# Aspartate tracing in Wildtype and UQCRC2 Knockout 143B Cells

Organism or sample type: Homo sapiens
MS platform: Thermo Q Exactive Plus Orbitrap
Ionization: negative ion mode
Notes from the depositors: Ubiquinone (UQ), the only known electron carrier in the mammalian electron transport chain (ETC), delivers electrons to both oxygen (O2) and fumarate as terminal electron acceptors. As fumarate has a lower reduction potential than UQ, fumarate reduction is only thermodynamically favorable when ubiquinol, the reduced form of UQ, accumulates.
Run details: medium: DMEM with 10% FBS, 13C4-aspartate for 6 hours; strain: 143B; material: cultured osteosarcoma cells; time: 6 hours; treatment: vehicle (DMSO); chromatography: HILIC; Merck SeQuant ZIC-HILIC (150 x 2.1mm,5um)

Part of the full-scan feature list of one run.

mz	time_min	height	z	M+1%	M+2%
645.450	1.52	9.9e4	1	43	-
618.583	1.52	5.4e4	1	38	-
283.251	1.52	4.6e4	-	-	-
410.237	1.52	3.8e4	-	-	-
417.241	1.52	3.6e4	-	-	-
325.164	1.52	3.5e4	-	-	-
695.465	1.52	3.5e4	-	-	-
388.155	1.52	3.2e4	1	36	-
492.346	1.52	2.8e4	-	-	-
325.200	1.52	2.3e4	-	-	-
750.545	1.54	2.0e5	-	-	-
327.190	1.54	1.1e5	1	8	-
896.602	1.54	9.0e4	-	-	-
91.176	1.54	6.0e4	-	-	-
761.547	1.54	5.2e4	1	50	-
299.148	1.54	1.1e5	1	28	-
698.486	1.54	4.5e4	-	-	-
299.159	1.54	4.5e4	-	-	-
353.199	1.54	3.6e4	-	-	-
619.434	1.54	3.2e4	-	-	-
397.226	1.54	2.8e4	-	-	-
307.264	1.54	2.6e4	-	-	-
279.163	1.56	9.1e4	-	-	-
170.118	1.56	5.2e4	-	-	-
315.290	1.56	2.5e4	-	-	-
399.217	1.56	2.3e4	-	-	-
672.470	1.57	7.0e4	-	-	-
323.168	1.57	6.3e4	-	-	-
614.455	1.57	2.4e4	-	-	-
832.571	1.59	8.8e4	-	-	-
779.563	1.59	7.7e4	-	-	-
157.116	1.59	7.6e4	-	-	-
730.539	1.59	4.7e4	-	-	-
445.272	1.59	8.4e4	-	-	-
341.187	1.59	7.5e4	-	-	-
617.474	1.59	7.2e4	-	-	-
647.465	1.59	4.0e4	-	-	-
583.361	1.59	3.4e4	-	-	-
311.187	1.59	3.3e4	-	-	-
685.481	1.59	2.7e4	-	-	-
311.183	1.59	2.4e4	-	-	-
804.576	1.61	1.6e5	-	-	-
674.484	1.61	9.9e4	1	31	14
309.153	1.61	8.2e4	-	-	-
728.524	1.61	4.9e4	-	-	-
325.157	1.61	4.0e4	1	28	-
283.110	1.61	4.0e4	-	-	-
307.158	1.61	3.3e4	-	-	-
255.366	1.61	2.3e4	-	-	-
642.486	1.62	4.3e4	-	-	-
437.267	1.62	3.7e4	-	-	-
528.273	1.62	3.2e4	-	-	-
618.486	1.62	3.1e4	-	-	-
363.230	1.62	2.7e4	-	-	-
404.256	1.62	2.5e4	-	-	-
778.561	1.64	1.4e5	-	-	-
807.558	1.64	6.5e4	-	-	-
752.549	1.64	5.9e4	-	-	-
299.259	1.64	5.7e4	-	-	-
897.606	1.64	5.1e4	1	90	-
125.899	1.64	4.8e4	-	-	-
725.513	1.64	4.7e4	-	-	-
255.215	1.64	4.0e4	-	-	-
726.516	1.64	3.7e4	-	-	-
94.067	1.64	3.7e4	-	-	-
317.139	1.64	2.9e4	-	-	-
293.142	1.64	2.5e4	-	-	-
296.140	1.64	2.3e4	-	-	-
616.471	1.64	1.5e5	-	-	-
283.137	1.64	7.4e4	-	-	-
480.309	1.64	3.2e4	-	-	-
657.486	1.64	2.6e4	-	-	-
446.275	1.64	2.3e4	-	-	-
764.564	1.66	2.0e5	1	52	-
116.078	1.66	1.9e5	-	-	-
699.497	1.66	1.6e5	1	45	18
856.607	1.66	1.3e5	-	-	-
872.600	1.66	9.3e4	-	-	-
91.176	1.66	8.9e4	-	-	-
157.116	1.66	8.5e4	-	-	-
830.591	1.66	8.1e4	1	49	-
91.288	1.66	3.9e4	-	-	-
143.034	1.66	3.8e4	-	-	-
267.143	1.66	3.6e4	-	-	-
105.033	1.66	3.6e4	-	-	-
139.006	1.66	3.3e4	-	-	-
215.128	1.66	3.2e4	-	-	-
162.892	1.66	2.9e4	-	-	-
277.144	1.66	9.0e4	-	-	-
295.137	1.66	7.9e4	-	-	-
744.555	1.68	1.3e5	-	-	-
805.579	1.68	8.0e4	-	-	-
584.357	1.68	7.2e4	1	33	-
283.147	1.68	5.7e4	-	-	-
116.933	1.68	4.6e4	-	-	-
72.008	1.68	4.4e4	-	-	-
126.091	1.68	3.9e4	-	-	-
268.068	1.68	3.8e4	-	-	-
254.069	1.68	3.7e4	-	-	-
162.957	1.68	3.6e4	-	-	-
165.018	1.68	3.5e4	-	-	-
158.081	1.68	3.2e4	-	-	-
833.611	1.68	3.2e4	-	-	-
116.034	1.68	3.0e4	-	-	-
405.277	1.68	2.7e4	-	-	-
285.134	1.69	6.0e4	-	-	-
299.201	1.69	3.5e4	-	-	-
414.213	1.69	3.4e4	-	-	-
643.491	1.69	2.6e4	-	-	-
132.055	1.71	1.7e5	-	-	-
780.576	1.71	1.0e5	1	53	-
91.029	1.71	1.0e5	-	-	-
82.028	1.71	9.7e4	-	-	-
225.185	1.71	8.9e4	-	-	-
120.055	1.71	8.0e4	-	-	-
249.153	1.71	7.1e4	-	-	-
148.050	1.71	6.3e4	-	-	-
311.150	1.71	6.3e4	-	-	-
123.055	1.71	5.4e4	-	-	-
92.024	1.71	5.2e4	-	-	-
311.222	1.71	5.1e4	-	-	-
118.040	1.71	4.4e4	-	-	-
362.145	1.71	4.2e4	-	-	-
126.055	1.71	3.7e4	-	-	-
109.028	1.71	2.9e4	-	-	-
283.243	1.71	2.2e4	-	-	-
221.154	1.71	6.8e4	-	-	-
659.502	1.71	4.0e4	1	49	-
239.129	1.71	4.0e4	-	-	-
281.122	1.71	3.1e4	-	-	-
420.260	1.71	2.3e4	-	-	-
357.149	1.71	2.3e4	-	-	-
257.139	1.71	2.2e4	-	-	-
157.115	1.73	9.6e4	-	-	-
195.138	1.73	8.7e4	-	-	-
834.586	1.73	7.5e4	-	-	-
832.607	1.73	6.9e4	-	-	-
248.080	1.73	6.4e4	-	-	-
857.610	1.73	6.3e4	-	-	-
758.570	1.73	6.2e4	-	-	-
745.559	1.73	6.1e4	-	-	-
207.138	1.73	5.8e4	-	-	-
873.605	1.73	4.7e4	-	-	-
211.170	1.73	4.6e4	-	-	-
223.133	1.73	4.1e4	-	-	-
283.228	1.73	3.9e4	-	-	-
163.060	1.73	3.9e4	-	-	-
130.050	1.73	3.3e4	-	-	-
263.141	1.73	3.3e4	-	-	-
373.045	1.73	3.2e4	-	-	-
271.191	1.73	3.0e4	-	-	-
96.976	1.73	2.8e4	-	-	-
297.135	1.73	2.7e4	-	-	-
229.180	1.73	2.6e4	-	-	-
371.065	1.73	2.2e4	-	-	-
255.275	1.73	2.2e4	-	-	-
287.105	1.73	2.2e4	-	-	-
223.028	1.74	1.5e5	-	-	-
271.228	1.74	1.2e5	-	-	-
599.320	1.74	9.1e4	1	40	-
241.144	1.74	4.5e4	-	-	-
524.299	1.74	4.4e4	-	-	-
685.517	1.74	3.5e4	-	-	-
241.072	1.74	3.4e4	-	-	-
500.278	1.74	2.9e4	-	-	-
313.129	1.74	2.7e4	-	-	-
270.143	1.76	1.1e5	-	-	-
419.256	1.76	9.6e4	-	-	-
225.149	1.76	5.3e4	-	-	-
808.602	1.76	5.0e4	-	-	-
177.091	1.76	3.3e4	-	-	-
255.102	1.76	2.7e4	-	-	-
291.100	1.76	2.3e4	-	-	-
255.197	1.76	6.6e4	-	-	-
409.236	1.76	5.1e4	-	-	-
597.304	1.76	2.8e4	1	40	-
315.254	1.76	2.6e4	-	-	-
464.314	1.76	2.5e4	-	-	-
249.149	1.78	9.0e4	1	13	-
299.026	1.78	6.9e4	-	-	-
283.192	1.78	4.7e4	-	-	-
353.049	1.78	4.5e4	-	-	-
125.899	1.78	4.4e4	-	-	-
255.124	1.78	4.1e4	-	-	-
99.924	1.78	3.4e4	-	-	-
139.039	1.78	3.3e4	-	-	-
150.055	1.78	3.0e4	-	-	-
224.027	1.78	2.8e4	-	-	-
261.149	1.78	2.6e4	-	-	-
312.298	1.78	2.4e4	-	-	-
435.251	1.78	4.5e4	-	-	-
686.521	1.78	2.4e4	-	-	-
211.133	1.80	1.3e5	-	-	-
243.196	1.80	5.3e4	-	-	-
208.101	1.80	4.5e4	-	-	-
378.167	1.80	4.5e4	-	-	-
294.179	1.80	3.5e4	-	-	-
255.160	1.80	3.1e4	-	-	-
272.231	1.80	2.3e4	-	-	-
582.341	1.81	6.3e4	1	25	-
285.207	1.81	4.1e4	-	-	-
313.238	1.81	3.9e4	-	-	-
381.203	1.81	2.7e4	-	-	-
619.289	1.81	2.2e4	-	-	-
329.190	1.83	1.2e5	-	-	-
556.325	1.83	9.6e4	1	30	-
850.607	1.83	4.4e4	-	-	-
834.623	1.83	3.9e4	-	-	-
253.123	1.83	3.8e4	-	-	-
153.054	1.83	3.8e4	-	-	-
111.080	1.83	3.4e4	-	-	-
156.110	1.83	3.3e4	-	-	-
270.207	1.83	2.6e4	-	-	-
365.117	1.83	2.3e4	-	-	-
236.078	1.83	1.5e5	-	-	-
522.283	1.83	4.1e4	-	-	-
108.020	1.85	5.8e4	-	-	-
158.128	1.85	3.9e4	-	-	-
99.080	1.85	3.1e4	-	-	-
157.186	1.85	2.7e4	-	-	-
108.044	1.85	2.5e4	-	-	-
248.973	1.85	2.3e4	-	-	-
330.193	1.86	2.7e4	-	-	-
157.129	1.88	1.0e5	-	-	-
874.618	1.88	4.9e4	-	-	-
97.064	1.88	3.5e4	-	-	-
115.002	1.88	3.0e4	-	-	-
220.101	1.88	2.6e4	-	-	-
186.084	1.88	2.5e4	-	-	-
184.097	1.88	2.5e4	-	-	-
180.991	1.88	2.5e4	-	-	-
149.008	1.90	1.9e5	-	-	-
166.039	1.90	9.2e4	-	-	-
273.134	1.90	8.3e4	1	12	-
874.673	1.90	7.5e4	-	-	-
170.081	1.90	5.5e4	-	-	-
365.139	1.90	5.3e4	1	29	-
287.222	1.90	5.0e4	-	-	-
132.867	1.90	3.8e4	-	-	-
158.060	1.90	3.7e4	-	-	-
134.046	1.90	3.3e4	-	-	-
142.094	1.90	3.3e4	-	-	-
871.655	1.90	3.2e4	-	-	-
130.050	1.90	3.0e4	-	-	-
149.096	1.90	2.9e4	-	-	-
235.133	1.90	2.9e4	-	-	-
74.006	1.92	7.8e4	-	-	-
117.033	1.92	6.6e4	-	-	-
125.899	1.92	5.2e4	-	-	-
171.059	1.92	4.3e4	-	-	-
241.108	1.92	3.5e4	-	-	-
126.055	1.92	3.1e4	-	-	-
156.138	1.92	2.5e4	-	-	-
157.058	1.92	2.4e4	-	-	-
177.091	1.95	5.3e4	-	-	-
93.030	1.95	4.2e4	-	-	-
109.028	1.95	3.4e4	-	-	-
92.024	1.95	2.9e4	-	-	-
291.097	1.95	3.5e4	-	-	-
358.187	1.97	4.8e4	-	-	-
875.681	1.97	3.7e4	-	-	-
833.610	1.97	3.1e4	-	-	-
226.181	1.97	2.9e4	-	-	-
115.002	1.97	2.7e4	-	-	-
154.094	1.97	2.4e4	-	-	-
149.060	2.00	3.3e4	-	-	-
165.018	2.00	3.2e4	-	-	-
119.034	2.00	3.0e4	-	-	-
170.089	2.00	2.8e4	-	-	-
157.117	2.02	6.9e4	-	-	-
163.075	2.02	5.6e4	-	-	-
141.054	2.02	5.4e4	-	-	-
343.131	2.02	4.1e4	1	29	-
105.018	2.02	3.9e4	-	-	-
95.049	2.02	3.1e4	-	-	-
850.609	2.02	3.1e4	-	-	-
197.081	2.02	2.5e4	-	-	-
237.134	2.02	2.4e4	-	-	-
201.076	2.02	2.2e4	-	-	-
307.112	2.03	3.8e4	-	-	-
162.957	2.05	4.4e4	-	-	-
758.571	2.05	3.1e4	-	-	-
109.064	2.05	2.9e4	-	-	-
391.285	2.05	1.6e5	1	28	6
225.007	2.07	1.3e5	-	-	-
120.055	2.07	5.2e4	-	-	-
105.044	2.07	4.7e4	-	-	-
806.555	2.07	3.8e4	-	-	-
99.019	2.07	3.1e4	-	-	-
164.107	2.07	2.8e4	-	-	-
227.004	2.07	2.5e4	-	-	-
142.094	2.07	2.5e4	-	-	-
873.671	2.09	1.1e5	-	-	-
165.091	2.09	3.0e4	-	-	-
113.096	2.09	2.6e4	-	-	-
246.039	2.09	2.4e4	-	-	-
187.006	2.12	4.9e4	-	-	-
301.121	2.12	4.6e4	-	-	-
215.128	2.12	3.8e4	-	-	-
125.899	2.12	3.7e4	-	-	-
229.107	2.12	3.4e4	-	-	-
208.097	2.12	2.9e4	-	-	-
139.039	2.12	2.4e4	-	-	-
108.020	2.14	5.7e4	-	-	-
195.102	2.14	3.8e4	-	-	-
228.160	2.14	3.7e4	-	-	-
431.228	2.14	3.6e4	1	21	-
166.039	2.14	3.3e4	-	-	-
390.170	2.14	2.5e4	-	-	-
255.114	2.15	7.1e4	1	13	-
436.173	2.15	3.0e4	-	-	-
291.145	2.15	2.9e4	-	-	-
96.968	2.17	4.6e4	-	-	-
99.080	2.17	3.8e4	-	-	-
120.044	2.17	3.5e4	-	-	-
126.091	2.17	2.9e4	-	-	-
180.102	2.17	2.7e4	-	-	-
238.127	2.19	1.1e5	-	-	-
300.181	2.19	9.3e4	1	13	-
157.115	2.19	8.9e4	-	-	-
78.958	2.19	6.1e4	-	-	-
152.070	2.19	3.8e4	-	-	-
229.940	2.19	3.5e4	-	-	-
348.121	2.19	3.3e4	-	-	-
102.063	2.19	2.9e4	-	-	-
458.203	2.19	2.8e4	-	-	-
144.073	2.19	2.7e4	-	-	-
91.039	2.19	2.6e4	-	-	-
225.113	2.19	2.5e4	-	-	-
227.092	2.20	3.2e4	-	-	-
167.019	2.22	6.7e4	-	-	-
215.092	2.22	4.6e4	-	-	-
152.034	2.22	3.7e4	-	-	-
260.114	2.22	3.2e4	-	-	-
197.081	2.22	3.2e4	-	-	-
113.096	2.22	2.9e4	-	-	-
96.976	2.22	2.9e4	-	-	-
417.213	2.22	2.6e4	-	-	-
157.187	2.22	2.5e4	-	-	-
183.065	2.22	2.3e4	-	-	-
385.209	2.22	2.9e4	-	-	-
243.123	2.22	2.5e4	-	-	-
315.181	2.22	2.5e4	-	-	-
314.172	2.22	2.5e4	-	-	-
226.108	2.24	4.1e4	-	-	-
306.076	2.24	3.9e4	-	-	-
100.039	2.24	3.8e4	-	-	-
157.131	2.24	3.5e4	-	-	-
400.197	2.24	3.5e4	-	-	-
141.018	2.24	3.4e4	-	-	-
229.144	2.24	3.3e4	-	-	-
261.134	2.24	3.1e4	-	-	-
214.144	2.24	3.0e4	-	-	-
211.097	2.24	2.7e4	-	-	-
126.018	2.24	2.3e4	-	-	-
224.092	2.24	2.2e4	-	-	-
139.006	2.26	5.4e4	-	-	-
143.914	2.26	4.6e4	-	-	-
99.924	2.26	4.1e4	-	-	-
201.076	2.26	3.4e4	-	-	-
140.034	2.26	2.2e4	-	-	-
92.024	2.29	4.0e4	-	-	-
162.892	2.29	3.7e4	-	-	-
81.044	2.29	3.5e4	-	-	-
99.019	2.29	2.8e4	-	-	-
124.050	2.29	2.5e4	-	-	-
107.035	2.31	1.6e5	-	-	-
132.055	2.31	1.3e5	-	-	-
91.029	2.31	7.3e4	-	-	-
121.051	2.31	5.1e4	-	-	-
108.044	2.31	4.8e4	-	-	-
130.040	2.31	4.7e4	-	-	-
148.050	2.31	4.1e4	-	-	-
134.035	2.31	3.8e4	-	-	-
160.891	2.31	3.5e4	-	-	-
105.044	2.31	3.5e4	-	-	-
82.040	2.31	3.4e4	-	-	-
144.065	2.31	3.4e4	-	-	-
94.992	2.31	3.4e4	-	-	-
275.104	2.31	3.3e4	-	-	-
128.070	2.31	3.2e4	-	-	-
150.066	2.31	3.1e4	-	-	-
234.872	2.31	3.1e4	-	-	-
180.991	2.31	2.8e4	-	-	-
199.060	2.31	2.8e4	-	-	-
170.101	2.31	2.8e4	-	-	-
136.050	2.31	2.8e4	-	-	-
136.890	2.31	2.4e4	-	-	-
125.034	2.31	2.3e4	-	-	-
310.130	2.31	2.3e4	-	-	-
181.122	2.31	2.3e4	-	-	-
237.871	2.34	3.1e4	-	-	-
144.073	2.34	2.9e4	-	-	-
113.034	2.34	2.7e4	-	-	-
157.186	2.34	2.3e4	-	-	-
137.023	2.36	7.4e4	-	-	-
186.084	2.36	2.5e4	-	-	-
196.010	2.39	1.7e5	-	-	-
119.034	2.39	3.6e4	-	-	-
238.870	2.39	3.4e4	-	-	-
